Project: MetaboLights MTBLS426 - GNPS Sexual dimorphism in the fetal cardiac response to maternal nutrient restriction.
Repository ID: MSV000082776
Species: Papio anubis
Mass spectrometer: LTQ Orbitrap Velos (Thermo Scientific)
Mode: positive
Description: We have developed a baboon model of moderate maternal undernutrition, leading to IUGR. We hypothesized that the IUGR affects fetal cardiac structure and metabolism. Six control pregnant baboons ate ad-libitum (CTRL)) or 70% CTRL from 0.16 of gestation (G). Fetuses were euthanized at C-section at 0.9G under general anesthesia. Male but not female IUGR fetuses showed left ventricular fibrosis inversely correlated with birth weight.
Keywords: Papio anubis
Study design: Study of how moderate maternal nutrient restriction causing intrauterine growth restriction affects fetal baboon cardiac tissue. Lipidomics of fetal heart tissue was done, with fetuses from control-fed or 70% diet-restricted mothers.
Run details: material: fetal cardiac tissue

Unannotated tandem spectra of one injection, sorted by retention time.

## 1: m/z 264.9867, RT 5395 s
strong (>30%): 222.9766 223.9780 264.9866
medium (5-30%): 221.9925 224.9787

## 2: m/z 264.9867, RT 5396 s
strong (>30%): 247.1177
medium (5-30%): 132.1526 133.0974 149.0001 151.1426 179.1735 181.0585 195.1305 205.0822 207.0933 209.2498 221.2243 223.0969 248.1978

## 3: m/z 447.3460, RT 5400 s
strong (>30%): 141.0684 289.0759 307.1802
medium (5-30%): 85.0348 99.0242 148.9428
weak (<5%): 429.3983

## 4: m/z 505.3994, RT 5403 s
strong (>30%): 445.3919 447.4191 487.5021 488.3892 497.0304
medium (5-30%): 123.0051 436.9811 443.4597 446.3141 461.4428 469.4319 470.3941 486.8499 496.3377

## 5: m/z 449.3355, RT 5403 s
strong (>30%): 122.9260 123.1166 137.9999 149.0229 179.0262 191.2283 273.0058 297.0906 300.6803 303.3419 306.0736 342.1223 391.2248 422.2366

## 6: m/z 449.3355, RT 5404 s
strong (>30%): 141.0902 142.1575 290.2571 291.2426 389.3523 431.4478
medium (5-30%): 138.0002 289.2301 308.3726 309.1908 367.2503 387.4602 391.3840 407.4522

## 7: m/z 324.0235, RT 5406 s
strong (>30%): 264.0030 264.9867
medium (5-30%): 222.9764

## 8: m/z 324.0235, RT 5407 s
strong (>30%): 263.9441 264.9600 266.1973 305.3113 306.2866 307.2395
medium (5-30%): 151.0774 178.9973 261.2200 267.2587 281.1800 287.3063 288.2521 296.2798
